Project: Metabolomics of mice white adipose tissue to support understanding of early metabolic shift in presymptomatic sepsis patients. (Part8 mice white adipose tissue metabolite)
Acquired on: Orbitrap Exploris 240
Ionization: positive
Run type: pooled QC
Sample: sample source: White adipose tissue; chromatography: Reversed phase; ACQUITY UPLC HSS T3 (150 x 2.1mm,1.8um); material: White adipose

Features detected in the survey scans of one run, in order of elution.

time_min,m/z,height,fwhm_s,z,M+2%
6.78,606.315,3.8e5,3,2,-
6.78,913.277,3.5e5,3,-,-
6.78,913.114,3.0e5,3,-,-
6.78,435.273,2.9e5,3,-,-
6.78,782.667,2.7e5,3,-,-
6.78,783.242,2.7e5,3,-,-
6.78,708.010,2.4e5,4,-,-
6.78,117.091,2.3e5,7,-,-
6.78,685.853,2.3e5,3,-,-
6.78,293.123,2.1e5,4,-,-
6.78,362.208,2.0e5,3,-,-
6.78,913.613,1.6e5,3,-,-
6.78,731.441,1.4e5,4,-,-
6.78,402.269,1.3e5,4,-,-
6.78,708.044,9.7e4,5,-,-
6.79,572.814,3.8e5,3,-,-
6.79,522.304,3.2e5,3,-,-
6.79,346.324,3.0e5,3,-,-
6.79,550.820,2.9e5,3,-,-
6.79,311.686,2.3e5,3,-,-
6.79,764.408,1.9e5,3,-,-
6.79,506.784,1.6e5,3,-,-
6.80,489.766,8.3e5,3,-,-
6.80,401.276,8.0e5,3,-,-
6.80,698.863,6.2e5,3,-,-
6.80,698.614,3.8e5,3,2,-
6.80,931.482,3.8e5,3,-,-
6.80,215.125,3.2e5,5,-,-
6.80,931.816,3.0e5,3,-,-
6.80,423.258,2.9e5,3,-,-
6.80,699.365,2.3e5,3,-,-
6.80,88.021,2.0e5,3,-,-
6.80,128.107,9.8e4,9,-,-
6.80,786.057,9.6e4,3,-,-
6.80,102.091,8.7e4,5,-,-
6.80,141.102,8.5e4,9,-,-
6.82,277.158,3.7e5,3,-,-
6.82,318.181,3.5e5,3,-,-
6.82,352.221,2.9e5,3,-,-
6.82,188.093,2.2e5,3,-,-
6.82,328.233,1.7e5,4,-,-
6.82,101.060,1.6e5,8,-,-
6.82,127.075,1.5e5,9,-,-
6.82,199.097,1.5e5,5,-,-
6.82,311.207,1.5e5,3,-,-
6.82,720.086,1.4e5,4,-,-
6.83,792.192,4.4e5,3,-,-
6.83,792.291,4.3e5,3,-,-
6.83,792.391,4.2e5,3,-,-
6.83,792.091,4.0e5,3,-,-
6.83,880.100,3.6e5,3,-,-
6.83,791.991,2.7e5,3,2,-
6.83,879.989,2.7e5,3,3,-
6.83,143.070,2.5e5,3,-,-
6.83,879.877,1.9e5,3,-,-
6.83,720.266,1.8e5,3,-,-
6.83,720.449,1.5e5,5,-,-
6.83,720.177,1.1e5,3,-,-
6.83,111.044,9.1e4,4,-,-
6.83,139.075,8.1e4,7,-,-
6.84,316.223,5.5e5,3,-,-
6.84,304.696,3.1e5,3,-,-
6.84,125.096,2.7e5,5,-,-
6.84,333.699,2.3e5,3,-,-
6.84,696.394,2.1e5,3,-,-
6.84,142.123,2.1e5,3,-,-
6.84,135.080,2.0e5,3,-,-
6.84,342.212,1.7e5,3,-,-
6.84,719.148,1.5e5,3,-,-
6.84,697.198,1.2e5,3,-,-
6.84,184.133,8.4e4,7,-,-
6.84,83.085,7.3e4,3,-,-
6.85,188.128,8.0e5,3,-,-
6.85,714.902,6.0e5,5,2,-
6.85,604.009,3.5e5,3,3,-
6.85,153.091,3.5e5,5,-,-
6.85,232.154,3.4e5,3,-,-
6.85,301.152,3.3e5,3,-,-
6.85,152.107,3.1e5,3,-,-
6.85,107.085,2.6e5,11,-,-
6.85,202.144,2.5e5,4,-,-
6.85,696.796,2.2e5,3,-,-
6.85,758.915,2.2e5,4,-,-
6.85,733.713,2.1e5,3,-,-
6.85,284.207,1.5e5,4,-,-
6.85,203.128,1.2e5,3,-,-
6.85,93.070,8.3e4,3,-,-
6.86,387.261,2.9e5,3,-,-
6.86,141.091,2.2e5,5,-,-
6.86,214.144,2.1e5,3,-,-
6.86,154.123,1.2e5,4,-,-
6.86,446.296,8.6e4,4,-,-
6.87,734.074,6.9e5,4,3,-
6.87,173.117,6.2e5,4,-,-
6.87,342.239,4.2e5,3,-,-
6.87,684.381,2.1e5,3,-,-
6.87,187.133,1.8e5,4,-,-
6.87,137.096,1.4e5,4,-,-
6.88,652.413,6.8e5,3,-,-
6.88,326.709,4.7e5,3,-,-
